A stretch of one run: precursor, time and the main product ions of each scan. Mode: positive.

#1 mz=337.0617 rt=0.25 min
80.948 / 0.382
82.945 / 0.312
90.976 / 0.095
96.922 / 1.000
132.003 / 0.098
140.068 / 0.194
204.024 / 0.157
279.055 / 0.084
280.091 / 0.093
337.061 / 0.578

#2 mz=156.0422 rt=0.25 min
74.097 / 0.184
75.100 / 0.009
96.922 / 0.009
96.968 / 0.015
98.919 / 0.010
110.071 / 0.044
112.052 / 0.018
130.063 / 0.126
131.066 / 0.007
156.042 / 1.000

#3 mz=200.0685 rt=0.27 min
80.948 / 0.463
82.945 / 0.364
90.977 / 0.083
102.091 / 0.084
134.019 / 0.093
140.995 / 1.000
156.078 / 0.052
160.034 / 0.060
164.930 / 0.054
200.071 / 0.811

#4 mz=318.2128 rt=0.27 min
80.948 / 0.113
114.893 / 0.035
134.019 / 0.045
135.003 / 0.044
140.068 / 0.061
144.102 / 1.000
145.105 / 0.087
175.119 / 0.255
191.040 / 0.031
203.052 / 0.086

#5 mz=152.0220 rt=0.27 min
82.945 / 0.108
100.024 / 0.308
105.003 / 0.166
118.035 / 0.118
128.019 / 0.566
129.020 / 0.162
130.017 / 0.248
136.048 / 1.000
146.030 / 0.120
152.022 / 0.311

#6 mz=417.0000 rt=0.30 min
62.982 / 0.035
96.922 / 0.033
199.991 / 0.270
255.032 / 0.089
269.047 / 0.044
323.019 / 0.067
337.035 / 0.060
359.043 / 0.089
381.025 / 1.000
382.028 / 0.118

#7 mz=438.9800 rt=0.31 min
62.982 / 0.037
80.948 / 0.048
154.969 / 0.059
160.060 / 0.051
199.991 / 0.049
381.024 / 0.147
402.934 / 0.033
402.958 / 0.048
403.007 / 1.000
404.010 / 0.113

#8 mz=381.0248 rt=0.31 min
62.982 / 0.098
80.948 / 0.152
82.945 / 0.117
135.003 / 0.145
164.930 / 0.189
199.991 / 0.455
203.052 / 1.000
255.032 / 0.165
323.020 / 0.121
381.025 / 0.775

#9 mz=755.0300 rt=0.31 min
96.923 / 0.154
104.107 / 0.185
112.896 / 0.632
114.893 / 0.251
199.993 / 0.151
203.055 / 0.158
315.079 / 1.000
397.004 / 0.137
403.006 / 0.190
418.988 / 0.198

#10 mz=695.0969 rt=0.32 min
204.024 / 0.127
269.048 / 0.191
287.058 / 0.096
315.079 / 0.501
337.061 / 0.554
338.065 / 0.083
359.043 / 1.000
360.047 / 0.134
403.007 / 0.294
695.096 / 0.107

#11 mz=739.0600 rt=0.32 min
112.896 / 0.238
199.991 / 0.258
203.055 / 0.121
269.052 / 0.125
315.079 / 1.000
331.059 / 0.117
353.040 / 0.104
359.050 / 0.136
381.025 / 0.297
403.008 / 0.433

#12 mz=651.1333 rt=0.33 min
182.042 / 0.027
269.048 / 0.068
287.058 / 0.031
315.079 / 1.000
316.082 / 0.128
359.043 / 0.496
360.046 / 0.064

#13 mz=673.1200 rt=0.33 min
199.990 / 0.080
204.024 / 0.080
279.055 / 0.047
315.078 / 0.639
316.082 / 0.079
337.061 / 1.000
338.065 / 0.123
381.025 / 0.428
382.027 / 0.054
673.114 / 0.053

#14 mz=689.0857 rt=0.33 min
315.079 / 0.945
316.083 / 0.114
331.052 / 0.073
337.060 / 0.087
353.035 / 1.000
354.039 / 0.109
355.041 / 0.050
359.049 / 0.035
396.998 / 0.374
398.007 / 0.036

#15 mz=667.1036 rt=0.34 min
285.026 / 0.020
315.079 / 0.497
316.082 / 0.071
331.053 / 0.152
332.056 / 0.021
353.033 / 0.040
359.043 / 0.027
375.015 / 1.000
376.018 / 0.128
377.016 / 0.056

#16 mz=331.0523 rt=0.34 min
56.965 / 0.050
199.075 / 0.046
211.072 / 0.035
225.054 / 0.107
243.065 / 0.126
269.044 / 0.067
287.054 / 0.181
288.154 / 0.033
305.064 / 0.064
331.053 / 1.000

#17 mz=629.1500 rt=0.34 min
203.077 / 0.028
204.024 / 0.068
247.066 / 0.023
279.055 / 0.031
315.079 / 0.141
337.061 / 1.000
338.064 / 0.122

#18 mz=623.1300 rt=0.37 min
199.078 / 0.040
225.054 / 0.096
243.064 / 0.161
269.044 / 0.064
287.054 / 0.305
305.064 / 0.141
315.083 / 0.046
331.044 / 1.000
332.047 / 0.113
349.060 / 0.051

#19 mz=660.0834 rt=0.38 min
182.044 / 0.032
258.136 / 0.031
276.148 / 0.047
315.079 / 1.000
316.082 / 0.160
316.142 / 0.038
369.001 / 0.108

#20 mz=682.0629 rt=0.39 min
182.043 / 0.024
257.079 / 0.022
315.044 / 0.044
315.079 / 1.000
316.083 / 0.122
389.979 / 0.068
390.992 / 0.100

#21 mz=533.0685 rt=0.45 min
210.054 / 0.117
222.044 / 0.264
239.013 / 0.129
264.988 / 0.453
280.016 / 0.099
324.001 / 1.000
325.005 / 0.164
367.992 / 0.324
369.003 / 0.096
369.112 / 0.239

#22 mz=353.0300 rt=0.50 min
197.080 / 0.071
215.090 / 0.151
221.056 / 0.132
251.012 / 0.193
265.052 / 0.159
267.049 / 0.200
309.042 / 0.122
311.035 / 0.218
337.018 / 0.068
353.031 / 1.000

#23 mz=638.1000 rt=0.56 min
53.007 / 0.030
109.056 / 0.035
132.065 / 0.371
157.066 / 0.037
160.060 / 1.000
161.064 / 0.047
223.083 / 0.042
253.974 / 0.048
293.097 / 0.577
294.105 / 0.064

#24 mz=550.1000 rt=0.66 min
112.101 / 0.067
146.060 / 0.135
188.047 / 0.038
188.071 / 1.000
189.074 / 0.116
205.097 / 0.390
206.103 / 0.044
302.019 / 0.105
346.009 / 0.089
347.022 / 0.049

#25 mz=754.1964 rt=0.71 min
146.061 / 0.077
188.071 / 1.000
189.077 / 0.146
205.097 / 0.682
206.104 / 0.126
227.081 / 0.031
302.023 / 0.087
313.888 / 0.023
346.009 / 0.188
699.364 / 0.027

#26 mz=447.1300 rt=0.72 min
188.071 / 0.187
192.036 / 0.075
217.066 / 0.130
243.048 / 0.078
261.028 / 0.042
261.054 / 1.000
262.057 / 0.132
279.065 / 0.345
316.064 / 0.042
430.114 / 0.079

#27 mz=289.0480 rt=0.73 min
174.023 / 0.051
192.033 / 0.098
215.049 / 0.064
217.065 / 0.134
235.075 / 0.093
243.043 / 0.058
261.029 / 0.053
261.054 / 1.000
262.058 / 0.142
279.064 / 0.337

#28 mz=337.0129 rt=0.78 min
141.999 / 0.138
197.077 / 0.503
204.026 / 0.239
215.087 / 0.884
216.090 / 0.130
267.045 / 1.000
279.061 / 0.145
285.058 / 0.155
293.028 / 0.134
311.039 / 0.395

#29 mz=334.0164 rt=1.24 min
50.943 / 0.055
75.055 / 0.066
180.035 / 0.106
196.030 / 0.108
198.046 / 0.091
206.014 / 0.148
224.023 / 0.757
242.035 / 0.145
287.984 / 1.000
305.999 / 0.427

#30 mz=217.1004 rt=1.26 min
144.081 / 0.708
145.084 / 0.095
172.953 / 0.163
176.935 / 0.059
190.966 / 0.061
193.948 / 0.084
194.944 / 1.000
195.943 / 0.123
200.128 / 0.201
212.954 / 0.069

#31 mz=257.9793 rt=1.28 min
62.982 / 0.123
104.107 / 0.250
125.937 / 0.084
194.022 / 0.168
194.946 / 0.153
210.045 / 0.086
217.962 / 0.199
234.951 / 1.000
235.954 / 0.157
254.037 / 0.156

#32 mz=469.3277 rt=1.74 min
100.076 / 0.072
102.091 / 0.370
125.085 / 0.039
168.138 / 1.000
169.143 / 0.067
274.144 / 0.041

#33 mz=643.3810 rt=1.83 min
51.060 / 0.039
84.082 / 0.239
102.091 / 1.000
103.096 / 0.053
123.118 / 0.175
165.915 / 0.042
202.109 / 0.058
260.117 / 0.217
467.075 / 0.052
643.391 / 0.171

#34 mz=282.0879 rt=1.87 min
92.049 / 0.150
108.044 / 0.289
109.048 / 0.095
124.087 / 0.691
125.091 / 0.163
158.006 / 0.451
205.047 / 0.135
206.039 / 1.000
207.042 / 0.211
282.089 / 0.334

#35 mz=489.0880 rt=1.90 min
124.088 / 0.055
146.071 / 0.037
156.011 / 0.048
204.044 / 0.167
212.118 / 0.465
279.090 / 0.341
280.093 / 0.052
301.040 / 0.049
301.072 / 1.000
302.074 / 0.160

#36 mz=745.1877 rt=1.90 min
108.044 / 0.029
124.087 / 0.108
156.011 / 0.101
204.044 / 0.299
279.090 / 1.000
280.093 / 0.144
281.087 / 0.030

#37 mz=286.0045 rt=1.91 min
181.017 / 0.366
183.036 / 0.061
184.007 / 0.053
199.028 / 1.000
200.031 / 0.103
217.038 / 0.129
244.979 / 0.105
262.989 / 0.778
280.999 / 0.512
282.007 / 0.062

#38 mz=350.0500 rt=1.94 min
181.017 / 0.371
199.028 / 0.708
217.038 / 0.088
244.978 / 0.117
262.989 / 1.000
263.992 / 0.092
280.999 / 0.884
282.002 / 0.108
286.005 / 0.258
304.015 / 0.175

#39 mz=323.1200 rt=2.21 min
63.090 / 0.026
72.082 / 0.034
79.020 / 0.031
84.023 / 0.029
84.960 / 0.031
86.098 / 0.030
102.037 / 0.028
323.122 / 1.000

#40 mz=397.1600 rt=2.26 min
361.183 / 0.037
397.160 / 1.000

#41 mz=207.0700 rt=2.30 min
84.960 / 1.000
102.970 / 0.219
120.981 / 0.092
125.986 / 0.190
143.997 / 0.484
162.007 / 0.051
180.076 / 0.023
184.972 / 0.119
189.080 / 0.039
203.942 / 0.044

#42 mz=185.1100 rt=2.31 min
55.935 / 0.239
84.960 / 1.000
102.970 / 0.239
105.935 / 0.152
123.945 / 0.212
128.951 / 0.159
143.997 / 0.177
162.007 / 0.205
163.940 / 0.289
181.951 / 0.219

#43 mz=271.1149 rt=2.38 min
69.071 / 0.014
74.097 / 0.017
81.070 / 0.012
83.086 / 0.012
84.960 / 0.019
85.029 / 0.018
95.086 / 0.013
109.102 / 0.015
184.075 / 0.011
271.115 / 1.000

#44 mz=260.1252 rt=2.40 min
84.960 / 0.043
91.055 / 0.034
116.072 / 0.114
172.954 / 0.099
211.028 / 0.033
219.099 / 1.000
220.104 / 0.091
221.013 / 0.035
229.041 / 0.042
237.912 / 0.128

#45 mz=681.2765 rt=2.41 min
152.071 / 1.000
224.111 / 0.218
267.117 / 0.351
284.132 / 0.132
285.122 / 0.622
286.131 / 0.165
301.160 / 0.178
411.163 / 0.137
429.165 / 0.665
430.176 / 0.187

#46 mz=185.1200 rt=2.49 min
55.935 / 0.214
84.960 / 1.000
102.970 / 0.234
120.981 / 0.136
123.945 / 0.165
128.951 / 0.169
143.997 / 0.171
162.007 / 0.196
163.940 / 0.287
181.953 / 0.205

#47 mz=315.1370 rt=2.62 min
69.034 / 0.041
102.092 / 0.113
123.118 / 0.088
129.056 / 0.079
133.065 / 1.000
134.070 / 0.118
170.027 / 0.197
226.093 / 0.139
232.931 / 0.109
250.942 / 0.082

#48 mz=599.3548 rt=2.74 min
58.901 / 0.046
81.070 / 0.160
102.091 / 1.000
103.095 / 0.067
129.111 / 0.070
199.098 / 0.066
298.169 / 0.314
345.938 / 0.075
599.355 / 0.163

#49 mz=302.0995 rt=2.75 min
162.056 / 0.112
180.103 / 0.102
188.073 / 0.062
194.944 / 0.146
228.104 / 0.172
255.112 / 0.650
256.100 / 1.000
257.100 / 0.212
284.094 / 0.112
302.100 / 0.574

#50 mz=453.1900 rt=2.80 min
413.271 / 0.007
417.209 / 0.060
418.217 / 0.008
453.186 / 1.000

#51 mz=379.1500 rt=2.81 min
55.007 / 0.010
81.070 / 0.013
113.022 / 0.010
193.903 / 0.010
225.962 / 0.010
243.161 / 0.009
255.173 / 0.011
271.096 / 0.009
343.175 / 0.019
379.149 / 1.000

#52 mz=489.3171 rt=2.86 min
102.091 / 1.000
123.118 / 0.171
313.136 / 0.056
315.237 / 0.054

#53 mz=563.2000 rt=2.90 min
89.060 / 0.233
133.087 / 0.051
527.233 / 0.055
563.198 / 1.000

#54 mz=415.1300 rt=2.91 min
55.896 / 0.045
64.048 / 0.045
84.082 / 0.062
102.092 / 0.047
347.862 / 0.121
375.858 / 0.122
387.075 / 0.056
391.314 / 0.075
415.126 / 1.000

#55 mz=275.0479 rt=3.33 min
86.007 / 0.053
99.987 / 0.111
117.998 / 0.031
132.012 / 0.175
144.044 / 1.000
145.049 / 0.087
211.930 / 0.091
211.986 / 0.044
229.940 / 0.026
252.951 / 0.039

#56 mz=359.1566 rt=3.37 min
120.045 / 0.101
130.067 / 0.281
144.082 / 0.100
146.060 / 0.454
188.071 / 1.000
189.075 / 0.101
245.244 / 0.081
263.166 / 0.291
295.149 / 0.285
359.151 / 0.463

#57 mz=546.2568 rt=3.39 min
151.114 / 0.029
197.081 / 1.000
198.088 / 0.126
209.083 / 0.023
237.114 / 0.037
335.190 / 0.079
362.651 / 0.021
371.188 / 0.038

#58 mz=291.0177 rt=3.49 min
55.935 / 0.208
132.066 / 0.302
133.065 / 1.000
160.060 / 0.584
183.014 / 0.135
194.002 / 0.145
224.016 / 0.145
228.008 / 0.121
268.002 / 0.396
286.012 / 0.141

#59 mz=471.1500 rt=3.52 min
52.903 / 0.031
56.989 / 0.033
57.071 / 0.032
109.967 / 0.046
213.258 / 0.044
220.120 / 0.043
220.850 / 0.038
471.152 / 1.000

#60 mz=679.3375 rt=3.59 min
166.088 / 0.190
192.105 / 1.000
193.108 / 0.081
204.103 / 0.104
220.099 / 0.113
264.090 / 0.154
291.174 / 0.079
301.154 / 0.394
317.190 / 0.143
389.175 / 0.075

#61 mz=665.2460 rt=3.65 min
101.023 / 0.127
188.071 / 1.000
189.076 / 0.108
233.092 / 0.302
269.096 / 0.214
315.101 / 0.569
315.138 / 0.875
316.104 / 0.130
316.142 / 0.186
333.107 / 0.153

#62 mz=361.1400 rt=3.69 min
57.071 / 0.112
81.071 / 0.134
89.974 / 0.060
95.086 / 0.090
97.902 / 0.060
123.118 / 0.147
145.052 / 0.068
162.807 / 0.072
202.110 / 0.102
361.139 / 1.000

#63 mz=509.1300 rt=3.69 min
87.044 / 0.042
122.945 / 0.035
184.075 / 0.047
202.208 / 0.036
258.964 / 0.041
304.189 / 0.048
509.126 / 1.000

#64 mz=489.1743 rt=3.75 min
172.945 / 0.275
190.955 / 0.145
195.961 / 0.127
243.239 / 0.080
345.180 / 0.098
369.059 / 0.074
407.125 / 0.110
425.137 / 0.385
443.141 / 1.000
444.154 / 0.353

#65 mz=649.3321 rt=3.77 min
84.082 / 0.364
156.102 / 0.876
173.131 / 0.078
184.076 / 0.059
219.137 / 1.000
220.139 / 0.078
262.254 / 0.055
264.268 / 0.325
265.275 / 0.053
299.142 / 0.093

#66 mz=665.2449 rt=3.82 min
188.071 / 0.839
205.097 / 0.221
233.092 / 0.484
269.091 / 0.167
315.101 / 0.944
315.138 / 1.000
316.142 / 0.189
333.107 / 0.369
443.144 / 0.268
511.196 / 0.278

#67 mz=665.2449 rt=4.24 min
188.071 / 0.377
205.097 / 0.312
232.087 / 0.162
233.092 / 0.524
315.101 / 1.000
315.138 / 0.639
316.105 / 0.170
316.141 / 0.158
333.114 / 0.219
511.207 / 0.225

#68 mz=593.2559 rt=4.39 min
124.077 / 0.088
180.102 / 1.000
181.106 / 0.115
303.170 / 0.442
304.173 / 0.084
344.177 / 0.046
454.266 / 0.071
472.275 / 0.125
473.286 / 0.048
552.232 / 0.067

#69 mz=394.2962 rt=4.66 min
57.071 / 0.087
60.082 / 0.202
69.071 / 0.078
81.071 / 0.174
85.028 / 1.000
93.070 / 0.082
107.086 / 0.079
149.025 / 0.082
184.076 / 0.264
264.271 / 0.134

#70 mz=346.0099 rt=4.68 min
70.066 / 0.096
112.099 / 1.000
130.968 / 0.066
132.946 / 0.060
172.031 / 0.093
174.010 / 0.061
217.030 / 0.173
286.924 / 0.066
302.018 / 0.481
310.296 / 0.053

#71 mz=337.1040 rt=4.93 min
69.070 / 0.009
81.070 / 0.017
93.071 / 0.007
95.086 / 0.009
107.086 / 0.007
109.102 / 0.006
121.102 / 0.007
184.076 / 0.009
321.262 / 0.020
337.104 / 1.000

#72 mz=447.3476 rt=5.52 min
57.070 / 0.591
81.070 / 0.751
95.085 / 0.782
169.084 / 0.746
184.073 / 0.607
201.127 / 0.721
401.341 / 0.600
429.335 / 0.646
431.353 / 0.530
447.354 / 1.000

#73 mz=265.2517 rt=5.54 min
67.055 / 0.434
69.070 / 0.665
81.070 / 0.789
83.086 / 0.682
95.085 / 1.000
97.101 / 0.601
98.984 / 0.754
109.101 / 0.671
135.117 / 0.459
247.242 / 0.483

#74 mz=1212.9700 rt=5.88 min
146.982 / 0.074
337.240 / 0.188
339.192 / 0.053
339.250 / 0.438
340.256 / 0.056
359.222 / 0.046
617.475 / 1.000
618.478 / 0.414
619.492 / 0.697
620.504 / 0.121

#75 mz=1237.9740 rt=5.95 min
325.211 / 0.042
339.250 / 0.043
359.217 / 0.027
361.232 / 1.000
362.236 / 0.187
619.490 / 0.066
620.493 / 0.024
641.472 / 0.336
642.475 / 0.133

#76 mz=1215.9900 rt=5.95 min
337.241 / 0.038
339.192 / 0.027
339.250 / 1.000
340.253 / 0.178
361.232 / 0.170
619.342 / 0.032
619.491 / 0.994
620.494 / 0.399
621.507 / 0.035
641.474 / 0.062

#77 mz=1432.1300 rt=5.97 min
67.055 / 0.036
81.071 / 0.041
86.096 / 0.575
95.086 / 0.049
146.982 / 1.000
184.075 / 0.042
651.542 / 0.063
652.612 / 0.122
653.616 / 0.063
835.654 / 0.040

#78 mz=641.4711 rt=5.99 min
325.210 / 0.038
361.232 / 1.000
362.235 / 0.222
641.472 / 0.232

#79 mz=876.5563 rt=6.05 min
67.055 / 0.024
81.070 / 0.038
86.096 / 0.394
95.086 / 0.030
125.001 / 0.028
146.982 / 0.621
184.073 / 1.000
185.080 / 0.032
625.529 / 0.078
626.531 / 0.024

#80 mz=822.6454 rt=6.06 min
86.096 / 0.345
125.001 / 0.052
146.982 / 0.291
184.073 / 1.000
185.078 / 0.041

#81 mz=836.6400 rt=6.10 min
81.070 / 0.028
86.096 / 0.541
95.086 / 0.032
125.001 / 0.054
146.982 / 0.592
184.073 / 1.000
185.079 / 0.029
652.611 / 0.064
653.615 / 0.081
776.595 / 0.046

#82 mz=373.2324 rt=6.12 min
88.937 / 0.044
90.976 / 1.000
203.967 / 0.049
327.226 / 0.836
328.235 / 0.301

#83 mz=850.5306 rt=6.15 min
81.070 / 0.028
83.086 / 0.027
86.097 / 0.281
95.086 / 0.028
146.982 / 0.443
184.073 / 1.000
185.079 / 0.045
567.992 / 0.025
599.511 / 0.026
784.100 / 0.023

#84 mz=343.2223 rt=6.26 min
90.977 / 0.092
117.998 / 0.049
149.158 / 0.054
299.199 / 0.101
343.223 / 1.000

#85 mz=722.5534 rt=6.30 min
184.075 / 0.023
203.055 / 0.023
542.499 / 0.006
560.510 / 0.008
722.553 / 1.000

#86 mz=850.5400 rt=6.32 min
57.070 / 0.042
60.082 / 0.037
71.086 / 0.035
86.096 / 0.418
95.086 / 0.040
125.001 / 0.040
146.982 / 0.652
184.073 / 1.000
422.464 / 0.045
781.458 / 0.039

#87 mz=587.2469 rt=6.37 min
51.056 / 0.036
60.996 / 0.039
69.924 / 0.040
78.993 / 0.045
114.093 / 0.077
355.030 / 0.057
519.261 / 1.000
520.266 / 0.429
523.618 / 0.047
538.191 / 0.047

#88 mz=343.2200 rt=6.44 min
89.060 / 0.072
90.977 / 0.167
299.199 / 0.077
343.221 / 1.000

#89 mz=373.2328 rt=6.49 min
57.004 / 0.021
76.930 / 0.025
78.082 / 0.021
90.977 / 1.000
158.966 / 0.033
261.851 / 0.025
327.226 / 0.859
328.230 / 0.246
373.238 / 0.138

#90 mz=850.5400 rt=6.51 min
69.071 / 0.024
85.102 / 0.027
86.096 / 0.303
146.982 / 0.587
184.073 / 1.000
185.079 / 0.045
240.938 / 0.029
599.506 / 0.042
630.924 / 0.029
782.573 / 0.032

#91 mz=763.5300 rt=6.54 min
57.070 / 0.040
82.899 / 0.041
86.097 / 0.172
95.086 / 0.047
101.072 / 0.039
141.134 / 0.047
184.073 / 1.000
185.080 / 0.218
186.080 / 0.160
220.987 / 0.039

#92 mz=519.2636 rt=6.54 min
66.081 / 0.051
90.977 / 0.095
262.253 / 0.441
263.260 / 0.065
315.195 / 0.113
319.716 / 0.075
350.660 / 0.075
363.178 / 0.097
419.242 / 0.068
519.262 / 1.000

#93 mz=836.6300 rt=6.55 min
71.086 / 0.041
81.071 / 0.036
86.096 / 0.637
146.982 / 0.624
176.932 / 0.040
184.073 / 1.000
429.166 / 0.038
461.913 / 0.041
564.817 / 0.039
654.625 / 0.050

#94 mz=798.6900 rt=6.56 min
86.096 / 0.119
146.983 / 0.058
184.073 / 1.000
185.077 / 0.071
198.092 / 0.056
250.252 / 0.089
252.272 / 0.059
264.268 / 0.691
265.271 / 0.149
282.278 / 0.073

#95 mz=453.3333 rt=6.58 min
89.060 / 0.062
90.977 / 0.102
102.969 / 0.050
133.065 / 0.057
187.037 / 1.000
188.043 / 0.056
405.378 / 0.053
413.269 / 0.094
453.339 / 0.116

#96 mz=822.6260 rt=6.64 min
57.071 / 0.034
86.096 / 0.373
146.982 / 0.327
168.789 / 0.025
184.076 / 1.000
185.078 / 0.036
327.221 / 0.031
547.538 / 0.029
573.687 / 0.033

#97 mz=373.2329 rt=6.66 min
90.977 / 1.000
116.050 / 0.024
158.965 / 0.061
170.006 / 0.030
170.966 / 0.030
182.173 / 0.029
204.896 / 0.026
327.226 / 0.780
328.231 / 0.200
357.070 / 0.027

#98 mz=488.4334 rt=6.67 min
59.061 / 1.000
60.056 / 0.147
73.029 / 0.035
80.948 / 0.023
90.977 / 0.066
164.085 / 0.103
165.091 / 0.260
217.084 / 0.035
430.381 / 0.483
431.384 / 0.164

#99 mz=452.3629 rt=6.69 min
89.060 / 0.043
90.977 / 0.056
187.037 / 1.000
286.034 / 0.050
372.914 / 0.043
452.369 / 0.199

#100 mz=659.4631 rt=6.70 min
65.054 / 0.057
184.075 / 0.112
201.089 / 0.071
202.820 / 0.067
281.156 / 0.078
334.829 / 0.084
659.462 / 1.000

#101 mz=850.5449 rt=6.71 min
58.049 / 0.027
86.096 / 0.396
142.939 / 0.047
146.982 / 0.700
164.920 / 0.266
184.073 / 1.000
232.911 / 0.216
587.439 / 0.041

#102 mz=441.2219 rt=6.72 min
59.061 / 0.094
90.976 / 1.000
133.977 / 0.043
158.967 / 0.063
271.156 / 0.062
327.226 / 0.633
328.236 / 0.203
373.232 / 0.462
374.241 / 0.093
418.745 / 0.055

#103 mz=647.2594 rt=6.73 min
90.977 / 0.049
142.939 / 0.324
164.920 / 1.000
191.189 / 0.025
232.907 / 0.334
264.271 / 0.051
388.058 / 0.028
391.898 / 0.028
608.430 / 0.053
609.770 / 0.029

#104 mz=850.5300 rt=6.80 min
57.071 / 0.036
83.086 / 0.033
86.096 / 0.444
125.001 / 0.030
146.982 / 0.653
164.922 / 0.087
184.073 / 1.000
185.078 / 0.052
599.510 / 0.070
782.573 / 0.058

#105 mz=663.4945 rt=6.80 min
55.948 / 0.015
81.070 / 0.016
184.074 / 0.019
582.401 / 0.018
663.494 / 1.000

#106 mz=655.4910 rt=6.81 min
114.135 / 0.023
268.919 / 0.024
317.208 / 0.563
318.217 / 0.110
319.225 / 0.036
616.562 / 0.333
655.489 / 1.000

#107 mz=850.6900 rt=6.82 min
57.071 / 0.041
86.096 / 0.430
95.086 / 0.042
125.000 / 0.051
146.982 / 0.648
164.920 / 0.157
184.073 / 1.000
232.910 / 0.102
599.510 / 0.075
850.688 / 0.042

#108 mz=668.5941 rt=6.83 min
283.263 / 0.006
311.298 / 0.005
668.594 / 1.000

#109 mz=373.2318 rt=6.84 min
64.978 / 0.029
67.055 / 0.026
90.977 / 1.000
100.133 / 0.030
158.965 / 0.034
177.960 / 0.029
242.125 / 0.033
290.325 / 0.032
327.226 / 0.806
328.229 / 0.237

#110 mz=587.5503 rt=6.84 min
53.929 / 0.692
83.964 / 0.980
157.019 / 0.808
171.120 / 0.780
261.996 / 0.851
381.930 / 1.000
466.676 / 0.908

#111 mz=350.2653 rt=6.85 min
51.078 / 0.042
51.897 / 0.039
69.004 / 0.043
90.977 / 0.073
304.260 / 0.906
305.267 / 0.112
311.128 / 0.070
350.267 / 1.000

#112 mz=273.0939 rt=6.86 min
150.105 / 1.000

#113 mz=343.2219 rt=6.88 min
90.977 / 0.189
91.486 / 0.040
299.200 / 0.191
343.222 / 1.000

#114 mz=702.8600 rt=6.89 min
90.977 / 0.660
158.964 / 0.690
184.075 / 0.183
226.951 / 1.000
267.088 / 0.040
288.357 / 0.034
294.939 / 0.089
301.115 / 0.035
362.933 / 0.055
551.028 / 0.043

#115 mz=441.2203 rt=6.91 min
59.061 / 0.181
81.085 / 0.044
90.977 / 1.000
158.965 / 0.086
243.118 / 0.042
327.227 / 0.769
328.236 / 0.194
373.233 / 0.570
374.241 / 0.085

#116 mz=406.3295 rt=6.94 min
135.004 / 0.060
163.846 / 0.036
184.073 / 0.275
203.069 / 0.072
262.257 / 0.046
264.272 / 0.065
360.323 / 0.680
361.333 / 0.250
400.388 / 0.048
406.329 / 1.000

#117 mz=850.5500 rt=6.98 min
57.071 / 0.044
86.096 / 0.482
90.978 / 0.037
95.086 / 0.035
146.982 / 0.776
164.922 / 0.036
184.073 / 1.000
194.835 / 0.035
275.912 / 0.043
600.515 / 0.046

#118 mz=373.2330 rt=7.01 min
71.090 / 0.020
90.977 / 1.000
158.966 / 0.047
164.025 / 0.027
265.869 / 0.022
316.394 / 0.026
327.227 / 0.814
328.229 / 0.169

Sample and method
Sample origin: Homo sapiens
MS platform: Q Exactive
Preparation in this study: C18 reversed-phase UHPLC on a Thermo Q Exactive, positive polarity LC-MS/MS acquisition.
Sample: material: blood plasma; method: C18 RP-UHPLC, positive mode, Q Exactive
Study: ONR HumanStudy
